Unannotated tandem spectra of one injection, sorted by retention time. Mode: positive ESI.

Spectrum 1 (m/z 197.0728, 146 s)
#m/z (Th),I(rel)
95.0512,462
107.0836,477
123.0620,295
125.0611,447
151.0254,553
155.0244,416
163.0760,303
174.9735,689
179.0750,999
179.1088,371
180.0818,371
181.0879,530

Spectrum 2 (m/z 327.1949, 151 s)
#m/z (Th),I(rel)
89.0557,61
120.0852,51
133.0839,349
134.0871,74
142.1263,66
149.1424,64
151.0967,79
161.1289,60
167.1045,61
169.0704,49
169.1361,129
172.0405,49
177.0866,59
177.1136,279
197.1332,144
211.1423,122
213.1640,254
229.1558,999
230.1567,96
237.0692,55
239.1409,84
240.1256,55
247.0625,57
277.0952,57
283.1266,62
283.1804,85
325.0551,77
325.1637,159

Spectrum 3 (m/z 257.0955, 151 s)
#m/z (Th),I(rel)
95.0407,386
97.0620,283
101.0580,443
105.0678,613
130.9217,170
133.0621,537
137.0605,867
153.0802,471
165.0999,537
170.0891,509
179.1064,575
183.1002,999
184.1053,886
185.0556,320
185.1237,462
191.1078,367
193.1626,349
204.1904,471
205.1132,226
210.0513,396
210.1126,396
221.1511,792
222.0869,424
223.1354,500
239.1262,509
239.2218,283
255.0833,424
255.1147,349

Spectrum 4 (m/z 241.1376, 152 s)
#m/z (Th),I(rel)
95.0792,37
132.0970,50
151.1082,49
167.1350,61
179.1068,53
181.0822,33
181.1123,42
187.0751,35
187.0992,54
189.0901,38
193.0890,34
196.1354,29
197.0482,39
197.0756,35
197.1232,87
205.0669,25
205.1680,45
207.0654,24
207.1068,41
207.1330,17
211.1268,22
217.0741,28
223.0866,28
223.1299,61
225.1129,29
225.1295,34
239.1548,33
241.1399,999

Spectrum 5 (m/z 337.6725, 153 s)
#m/z (Th),I(rel)
143.0917,65
143.1184,589
144.1227,53
147.0767,109
171.1121,612
172.1183,39
227.1008,117
233.1251,128
244.0820,56
244.1285,999
245.1355,150
261.1252,104
268.1684,34

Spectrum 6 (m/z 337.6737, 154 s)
#m/z (Th),I(rel)
94.0778,45
130.0532,73
136.0700,55
143.0923,45
143.1170,673
144.1176,47
147.0803,94
148.0795,97
166.0378,49
171.0788,53
171.1136,263
172.1136,96
179.0679,38
181.1212,47
197.1266,55
219.1284,44
227.0990,71
229.0684,60
231.0643,53
233.1361,125
243.1183,64
244.1283,999
245.1302,74
253.1301,58
261.1157,78
268.1628,138
302.2049,52
303.0804,42

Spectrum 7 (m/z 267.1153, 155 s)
#m/z (Th),I(rel)
85.1034,33
86.0916,23
95.0460,18
102.0534,35
109.0673,25
123.0833,17
149.0986,24
163.0714,20
167.0707,24
167.1089,20
177.0549,25
179.0356,25
187.1049,19
189.1120,32
195.0624,18
203.0336,17
209.0801,16
209.1178,32
221.1738,24
226.0765,21
249.1071,39
249.1551,39
250.1181,19
250.1604,17
251.0844,22
251.1568,17
261.0593,22
267.1186,999

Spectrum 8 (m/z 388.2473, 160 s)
#m/z (Th),I(rel)
97.0246,86
118.0832,65
123.0781,109
128.0948,86
131.0697,59
135.1119,60
161.0928,73
161.1272,86
177.1096,139
180.0591,82
185.1294,80
187.1104,71
188.0704,59
190.0877,87
190.1324,71
195.0387,72
207.1377,282
208.1397,116
215.1350,50
223.1333,54
224.1230,64
244.0945,51
333.1647,61
352.0221,55
361.1310,54
371.2278,999
372.2292,497
373.2451,62

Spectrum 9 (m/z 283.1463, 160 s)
#m/z (Th),I(rel)
96.0518,45
115.0867,28
125.0291,23
125.1074,28
130.0862,21
137.0975,32
159.1195,55
167.1056,25
169.0834,24
183.1009,24
193.0986,34
197.0803,32
203.1440,25
205.1234,23
207.1040,31
211.0438,23
211.0931,22
220.1021,21
231.1081,24
237.1490,30
239.1476,22
246.1589,24
247.1356,31
265.0838,30
265.1419,160
266.1418,65
281.1356,84
283.1498,999

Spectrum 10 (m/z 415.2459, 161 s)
#m/z (Th),I(rel)
89.0619,287
118.0865,406
133.0884,462
165.0698,262
173.0905,437
177.0864,400
177.1139,999
182.0818,500
195.1125,387
209.1163,275
221.1154,319
221.1403,700
241.0859,381
245.1432,306
269.1435,406
281.0948,319
282.2397,300
283.1573,362
285.1130,331
305.1389,418
313.1457,406
315.1432,306
319.6536,406
337.0875,400
343.2285,337
371.2327,356
398.1721,294
399.1282,393

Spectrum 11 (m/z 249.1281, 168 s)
#m/z (Th),I(rel)
111.0769,45
157.0855,180
167.0718,33
167.1079,54
175.0974,172
176.0971,79
185.1188,75
186.1210,48
195.0917,37
213.0194,31
213.1127,999
214.1168,44
231.1216,936
232.1227,161

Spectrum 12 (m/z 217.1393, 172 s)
#m/z (Th),I(rel)
79.0506,16
91.0540,22
96.9970,20
97.0987,17
99.0234,17
107.0815,8
111.0437,159
125.0926,75
129.0312,10
137.0620,26
143.1054,25
153.0776,18
155.0689,83
160.9893,19
169.0722,12
171.0455,18
171.0969,15
173.0813,198
174.0670,36
175.0699,11
181.1252,15
189.1082,19
199.0990,25
201.1096,13
206.0718,38
210.7970,12
215.0575,17
217.1432,999

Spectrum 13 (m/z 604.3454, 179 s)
#m/z (Th),I(rel)
99.0434,161
101.0573,88
111.0434,77
113.0576,94
131.0722,86
133.0887,164
148.0564,74
173.0805,221
177.1139,191
181.0460,124
209.0468,73
243.1188,107
259.1425,125
291.1268,82
299.1501,91
306.1617,82
309.1476,83
309.1671,112
311.1442,89
315.0998,88
315.1382,127
323.1429,184
331.1596,91
371.2390,82
587.3276,999
588.3337,472
589.2885,76
590.3392,73

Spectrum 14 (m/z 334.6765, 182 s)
#m/z (Th),I(rel)
86.0954,140
125.0749,36
132.1020,113
137.0574,48
149.0962,32
156.1091,44
167.0737,162
168.0758,59
183.1517,40
184.1065,74
185.1159,44
195.0731,49
201.1240,999
202.1254,92
205.0909,37
212.1044,532
213.1054,106
229.1174,228
229.1535,531
230.1192,75
230.1597,92
243.1308,50
264.1344,48
284.1466,47
309.1509,60
317.1566,61
326.1691,52
333.1715,64

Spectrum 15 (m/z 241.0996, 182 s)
#m/z (Th),I(rel)
93.0691,84
117.0503,93
145.1026,100
155.9693,31
159.0632,162
161.0852,96
181.1039,23
182.0547,100
183.1081,129
184.1021,89
199.0810,45
207.0984,129
207.1217,63
207.1427,70
211.0860,61
223.0962,52
223.1326,281
241.1031,999

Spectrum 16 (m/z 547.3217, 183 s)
#m/z (Th),I(rel)
89.0596,228
117.0943,43
131.0658,51
133.0867,999
134.0894,44
175.0997,127
177.1116,916
178.1180,57
179.1286,50
219.1161,36
221.1370,329
222.1411,66
265.1642,216
283.1755,115
309.1878,174
311.2067,30
327.1996,113
353.2144,79
371.2239,52
397.2342,108
398.2427,32
415.2543,130
441.2758,40
459.2823,91
503.3117,102
529.3146,35
545.2002,62

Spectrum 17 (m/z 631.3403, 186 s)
#m/z (Th),I(rel)
89.0586,245
99.0461,146
111.0432,163
125.0581,111
129.0518,108
133.0850,557
155.0716,163
173.0855,104
177.1130,267
178.1118,83
199.0942,149
217.1055,87
221.1373,161
259.1141,119
261.1328,125
283.1819,134
287.1438,187
305.1714,91
307.1709,118
349.1781,136
375.2001,120
393.2130,112
437.2448,173
455.2494,84
543.3090,103
587.3185,158
613.3506,143
629.3178,999

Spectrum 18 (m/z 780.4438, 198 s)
#m/z (Th),I(rel)
99.0418,406
125.0566,175
133.0857,999
157.0809,273
171.0727,191
173.0809,328
175.0974,235
177.1101,693
183.1113,166
209.1168,191
221.1341,186
239.1482,226
243.1217,232
249.0971,177
261.1373,328
262.1182,180
331.1643,175
375.1852,355
390.1942,215
439.1639,297
449.2522,186
469.1451,158
479.2609,202
575.1810,183
693.9939,314
719.4152,229
763.4367,619
764.4373,306

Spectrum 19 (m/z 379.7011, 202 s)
#m/z (Th),I(rel)
118.0867,999
141.0993,153
143.1220,135
148.1173,107
169.0953,131
169.1307,191
171.1124,277
177.1229,126
199.1044,107
200.0873,106
217.1326,304
217.1606,100
221.1070,109
227.0976,233
245.1261,379
245.1620,133
246.1319,200
247.1275,124
250.1313,116
268.1604,229
269.1274,160
281.1753,118
301.1627,102
305.0905,113
333.0825,98
344.1802,517
345.1839,218
357.6689,113

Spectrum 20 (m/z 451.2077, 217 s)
#m/z (Th),I(rel)
89.0596,258
95.0474,48
111.0448,78
133.0850,275
155.0696,153
156.0737,58
173.0803,563
174.0841,52
177.1125,167
195.1226,45
199.0939,34
217.1068,999
218.1090,104
235.1177,133
239.1447,44
243.1237,36
261.1346,213
283.1764,82
323.1695,195
324.1755,36
327.1401,55
327.2014,45
345.1523,52
371.2277,45
389.1813,99
415.2505,39
433.2072,612
434.2119,155

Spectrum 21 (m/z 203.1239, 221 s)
#m/z (Th),I(rel)
93.0644,55
95.0828,43
97.0621,37
97.1046,34
101.0272,45
119.0853,43
128.0633,56
139.0904,34
139.1118,197
147.0146,37
167.0851,42
171.0628,42
185.1192,237
186.1227,29
203.1278,999

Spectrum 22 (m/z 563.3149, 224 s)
#m/z (Th),I(rel)
118.0903,257
126.0556,142
133.0859,91
171.1487,417
172.1489,101
173.1331,96
177.1147,119
182.1182,101
199.1040,189
199.1461,590
200.1434,112
227.1041,275
229.1215,155
244.0381,91
245.1318,252
326.1674,130
342.1810,352
343.1872,167
344.1805,999
345.1846,266
373.1753,116
389.2188,101
427.2699,188
455.2663,227
456.2658,190
472.2454,107
472.3002,122
555.3350,146

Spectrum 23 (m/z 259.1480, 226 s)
#m/z (Th),I(rel)
111.0810,878
139.0686,369
157.0882,585
159.0822,286
159.1135,407
173.1301,369
175.0948,999
177.1247,255
185.1165,662
196.1432,223
203.1261,897
213.1145,229
223.1272,299
241.1489,235
243.1670,146
257.2490,719

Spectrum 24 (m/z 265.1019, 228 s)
#m/z (Th),I(rel)
115.0507,62
139.1118,67
145.0535,171
145.0683,97
173.0615,308
174.0571,97
175.0366,104
175.0719,90
190.0365,62
190.0641,337
191.0638,176
203.0668,149
205.0458,117
205.0851,999
206.0917,263
207.0970,71
217.0858,477
223.0958,310
224.0975,71
235.0739,95
235.1021,62
241.0799,81
246.0217,72
246.1423,59
247.0962,64
247.1283,62
248.1676,58
249.1671,90

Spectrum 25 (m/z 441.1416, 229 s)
#m/z (Th),I(rel)
86.1013,625
95.0485,467
108.0877,345
112.0751,510
139.1123,424
143.0997,467
153.0958,496
157.0952,352
169.0727,460
183.0974,668
198.0790,467
227.1258,611
234.1016,453
245.1840,460
249.1029,474
259.1492,338
273.0385,345
274.1755,352
277.0858,402
283.1817,790
287.1284,388
303.1543,381
328.1977,431
383.1652,510
399.1916,446
407.2358,359
422.2261,338
439.2562,999

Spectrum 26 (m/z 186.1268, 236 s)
#m/z (Th),I(rel)
99.0670,155
121.0709,128
127.0785,146
128.0943,141
128.9551,120
145.1053,120
156.0873,176
163.0672,120
163.1122,999
163.9674,87
164.1162,205
165.1172,72
167.1069,115
169.0892,135
169.1160,152
175.9692,89
179.9745,89
181.1229,200
182.1290,152

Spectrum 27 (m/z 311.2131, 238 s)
#m/z (Th),I(rel)
101.0584,135
109.0994,150
111.0799,127
125.0853,150
133.1094,137
136.1156,144
143.1054,125
149.0904,129
165.1246,215
175.1491,353
183.1300,215
207.1326,144
209.1208,448
211.1691,993
223.1343,154
225.0849,131
235.0656,177
235.1659,165
247.1227,133
273.1393,131
275.1974,502
291.1992,139
293.2109,999
294.1747,141
295.1282,144
295.1831,566
309.1414,148
309.1740,131

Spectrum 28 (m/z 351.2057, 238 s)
#m/z (Th),I(rel)
95.0841,170
99.0420,192
149.1008,159
151.0329,152
196.1251,244
205.1508,196
235.1266,200
242.1104,163
242.1428,152
253.2128,167
257.1459,174
268.1631,152
275.0542,163
275.1017,159
285.1394,296
291.0735,215
292.1280,181
299.2027,170
303.1316,185
304.1908,126
325.2033,148
333.0532,163
333.1735,211
333.2135,240
334.2143,178
349.1591,999
349.1920,862
349.2379,240

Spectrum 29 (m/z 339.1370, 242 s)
#m/z (Th),I(rel)
97.0656,48
125.1054,80
137.0598,78
149.1322,73
167.0701,999
168.0747,132
181.0826,78
186.0923,52
209.0800,48
209.1486,56
212.2038,47
215.1025,54
223.1308,176
224.1216,80
224.1421,145
225.1311,126
242.1270,47
271.0871,57
293.2303,55
294.2096,60
303.1734,90
310.6854,60
319.1933,56
319.2272,47
321.1454,71
321.1748,56
337.1022,88
337.1949,463

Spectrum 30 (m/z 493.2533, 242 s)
#m/z (Th),I(rel)
90.0863,230
185.1004,220
189.1134,323
202.0860,262
213.1103,327
217.1490,407
219.1499,294
237.1374,213
245.1389,999
249.0832,204
260.1600,284
262.1120,239
267.1566,288
275.1456,217
305.1622,653
320.1528,230
457.2452,453
473.2351,320
473.2749,298
473.2975,246
475.2551,908
477.2357,223
480.2997,204
490.2648,220
491.1772,427
491.2232,220
491.2652,630
491.2982,410

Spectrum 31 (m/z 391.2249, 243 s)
#m/z (Th),I(rel)
77.0368,64
97.0615,60
107.0823,63
109.0653,55
111.0726,61
129.0898,74
139.0781,91
157.0874,86
175.0972,80
177.0518,55
187.0992,58
189.0910,59
189.1101,111
203.1250,94
213.1103,93
214.1157,93
217.1471,239
218.1434,75
227.1270,122
231.1231,768
245.1414,331
246.1402,105
262.1165,283
321.2221,56
355.2185,197
373.2216,999
375.2141,78
389.1968,93

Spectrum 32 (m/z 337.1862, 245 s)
#m/z (Th),I(rel)
109.0620,182
129.0519,163
151.1409,277
157.0998,195
166.0626,191
167.0591,200
171.1170,195
173.0933,227
176.0666,331
189.1265,291
193.1210,250
197.0867,327
211.1012,177
231.0564,254
246.1254,318
249.1538,232
249.1878,159
277.1582,291
283.1630,336
299.1930,177
305.0649,386
317.2013,250
319.1892,241
321.1651,154
321.2234,232
326.2278,213
335.1779,999
335.2206,250

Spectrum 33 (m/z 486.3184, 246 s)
#m/z (Th),I(rel)
103.0770,762
113.0611,449
123.0759,491
147.1066,423
163.1143,779
166.0648,440
167.0665,449
179.0722,559
203.0662,449
211.1489,500
213.1053,474
244.1366,449
247.0232,457
254.1450,508
263.1704,575
267.1133,999
267.1556,474
305.2224,482
307.1034,465
313.1974,432
323.2252,525
385.2364,465
413.2580,482
433.1385,534
443.2221,432
450.2526,440
451.2392,898
466.3017,567

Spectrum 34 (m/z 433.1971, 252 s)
#m/z (Th),I(rel)
111.0429,263
111.0785,33
127.0741,33
139.1078,36
155.0703,999
156.0724,78
173.0803,670
174.0846,73
199.0938,48
209.0760,38
217.1055,407
218.1157,61
227.1226,109
228.1360,105
243.1193,57
245.1445,45
261.1317,51
262.1371,48
265.1009,39
345.1544,57
371.1693,31
389.1818,158
390.1763,35
401.2099,34
413.2180,116
414.2176,62

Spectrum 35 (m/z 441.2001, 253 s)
#m/z (Th),I(rel)
109.1003,430
111.0734,394
127.0733,350
133.1028,430
165.0552,554
172.1213,503
182.0953,445
183.1014,474
183.1348,423
195.1016,372
197.0835,445
211.1275,372
221.1258,430
245.1412,445
267.1160,999
268.1357,423
283.1483,386
319.1255,394
327.1757,547
348.2137,365
351.1130,503
363.1426,430
381.2242,394
387.2252,780
398.1540,365
407.1966,488
409.2418,467
421.2435,372

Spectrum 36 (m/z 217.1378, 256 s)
#m/z (Th),I(rel)
99.0810,999
100.0861,135
127.1158,101
137.0925,123
144.1064,104
155.0688,125
159.1176,133
171.0998,396
171.1313,133
172.1407,145
199.1315,169
200.1353,87
201.1529,152

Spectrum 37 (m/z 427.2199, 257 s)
#m/z (Th),I(rel)
95.0827,500
105.0732,390
107.0842,384
113.0599,365
119.0864,341
130.0740,305
139.0771,372
183.0973,305
185.0788,500
189.1063,311
191.1089,372
197.0253,396
203.1202,305
211.1007,743
212.0975,390
215.1348,305
215.1757,500
217.1476,999
239.1219,835
241.0532,512
245.1369,469
268.1276,353
271.1561,311
283.0808,402
393.2182,682
411.2319,567
425.2120,609
425.2531,914

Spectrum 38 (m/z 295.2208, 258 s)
#m/z (Th),I(rel)
93.0696,98
97.1076,110
99.0807,140
100.0841,93
123.0716,87
125.0876,176
127.0531,129
135.1185,126
151.1075,91
161.1329,166
163.1089,187
165.1255,185
169.1206,196
171.1053,154
179.1263,86
189.1137,285
198.1216,103
199.1455,136
221.1141,199
231.1348,91
237.1089,152
266.0505,91
277.1459,140
277.2152,999
278.1082,89
278.2152,285
293.1872,101
295.2225,458

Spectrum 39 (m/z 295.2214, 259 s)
#m/z (Th),I(rel)
93.0668,140
95.0877,197
117.0899,164
135.0786,194
151.1054,155
161.1207,140
163.1092,146
163.1526,176
171.0976,383
172.1073,140
175.0712,128
179.1478,143
187.1120,128
189.1043,131
201.1237,200
205.0795,210
207.1375,188
216.1452,222
249.1842,194
251.1453,134
256.0974,128
269.1140,191
277.1452,152
277.2166,999
278.1688,143
278.2230,416
293.1610,234
293.2113,383

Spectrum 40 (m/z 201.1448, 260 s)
#m/z (Th),I(rel)
89.0617,104
127.1145,83
137.0359,101
152.0639,68
155.1499,137
167.1360,75
179.8756,29
183.1770,106
184.0341,78
201.1469,999

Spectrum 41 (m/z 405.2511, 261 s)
#m/z (Th),I(rel)
97.0995,45
125.0926,107
159.0947,39
171.0992,169
172.1034,38
183.0937,37
189.1098,92
190.1115,33
195.0952,34
217.1410,296
218.1461,64
227.0954,39
227.1251,224
228.1215,42
229.1390,47
241.1393,33
245.1322,386
246.1350,52
293.2044,41
295.1835,33
311.2208,42
325.2024,32
369.2219,164
370.2225,42
385.2486,33
387.2324,999
388.2359,236
389.2414,38

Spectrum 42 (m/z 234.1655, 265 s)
#m/z (Th),I(rel)
97.1017,39
125.0949,151
126.0972,35
153.0924,45
171.1061,34
189.1082,50
199.1298,128
217.1441,999
218.1463,201

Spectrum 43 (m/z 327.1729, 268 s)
#m/z (Th),I(rel)
105.0678,52
109.0620,58
125.0550,67
149.0959,66
151.0596,59
153.0905,103
167.1151,92
168.1083,79
177.0955,45
182.9218,51
193.1231,63
202.0969,57
205.1192,61
205.9310,43
235.1415,65
243.0274,64
243.1475,46
277.0976,64
281.1157,63
285.2763,71
286.2870,48
290.1839,55
291.1845,51
293.2051,66
299.1404,54
307.1457,48
308.1975,103
327.1769,999

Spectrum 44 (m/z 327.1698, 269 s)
#m/z (Th),I(rel)
93.0709,827
99.0784,805
111.0795,687
125.0617,805
125.0929,816
141.0423,472
153.0923,558
165.1319,537
169.0884,472
171.1040,795
184.1003,558
185.1333,601
189.1271,687
195.1049,515
205.1469,462
244.1399,429
249.1540,698
271.1279,687
271.1651,569
275.2162,633
279.1071,687
291.1264,483
291.1992,827
292.1966,547
293.1622,601
293.2147,397
309.2042,999
325.2166,419

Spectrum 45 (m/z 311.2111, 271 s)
#m/z (Th),I(rel)
113.0974,201
121.1006,216
125.0942,255
137.0640,262
155.1049,243
163.1038,247
167.1122,208
173.1161,162
177.1267,320
179.0943,316
181.0480,228
181.0657,185
183.0943,289
195.1414,193
211.0876,247
234.0864,177
237.2178,228
271.2604,162
275.1521,193
275.2078,251
292.2022,301
293.1657,262
293.2095,999
294.1804,208
294.2127,555
295.2269,232
309.1746,367
309.2061,282

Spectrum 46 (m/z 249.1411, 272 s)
#m/z (Th),I(rel)
119.0817,97
163.1126,50
188.0654,26
219.1446,72
231.1399,51
233.0241,79
245.0624,73
249.1441,999

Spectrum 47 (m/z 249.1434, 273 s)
#m/z (Th),I(rel)
123.1159,178
167.0367,97
180.1402,103
204.1751,77
235.1729,97
236.1105,81
244.9620,40
249.1469,999

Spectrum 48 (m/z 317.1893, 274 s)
#m/z (Th),I(rel)
97.0102,223
109.0685,253
129.0601,107
129.0873,999
133.0856,376
143.1024,306
149.0615,566
152.1514,163
157.0902,283
171.1093,113
173.1303,156
175.0982,493
183.0266,170
189.0850,133
189.1136,310
189.1618,196
207.1320,150
209.1193,133
255.1546,163
277.1436,216
278.1639,160
279.1968,127
281.1670,193
283.1837,156
283.2044,127
299.1870,509
300.1873,296
315.1509,127

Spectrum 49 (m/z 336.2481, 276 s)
#m/z (Th),I(rel)
99.0052,50
109.0971,23
111.0774,44
141.0914,39
177.2009,22
189.1124,39
192.1453,37
209.1201,52
213.0854,22
261.1533,36
262.2199,42
273.1718,34
275.2034,27
277.2017,20
285.1407,19
287.1156,35
290.2076,110
291.0780,31
292.1194,33
292.2279,49
296.0970,27
299.1989,80
299.2445,30
301.1832,39
308.2242,46
317.1964,21
319.1850,29
336.2528,999

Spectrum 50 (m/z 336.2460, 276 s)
#m/z (Th),I(rel)
95.0460,398
105.0687,321
125.0941,412
133.1035,342
151.1078,391
157.0688,524
165.1298,272
177.0957,342
189.1039,314
205.0984,342
211.0724,622
214.1664,286
223.1374,419
229.1229,258
254.1367,244
259.1717,440
262.2190,363
263.2066,307
273.1860,328
281.2082,244
282.2202,356
289.1235,300
289.1753,279
290.2151,999
299.7021,258
303.2481,335
316.2801,244
332.2051,370

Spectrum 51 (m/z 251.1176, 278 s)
#m/z (Th),I(rel)
121.0664,999
123.0443,688
131.0793,740
149.1294,480
153.1222,960
168.9798,480
177.1694,791
189.1631,519
191.0778,415
192.0240,765
228.9628,597
234.1918,233

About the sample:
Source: Mus musculus
Instrument: maXis
Study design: Mice with atopic dermatitis model samples grouped G1 to G4 were analysed by LC-MS, alongside cultures of Staphylococcus aureus SA113 extracted with different solvents. Blanks and a standard mix were run for quality control.
Preparation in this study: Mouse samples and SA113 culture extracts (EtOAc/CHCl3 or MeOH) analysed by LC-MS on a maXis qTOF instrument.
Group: G2
Study: Staphylococcus aureus SA113 - Mice atopic dermatitis experiments
MassIVE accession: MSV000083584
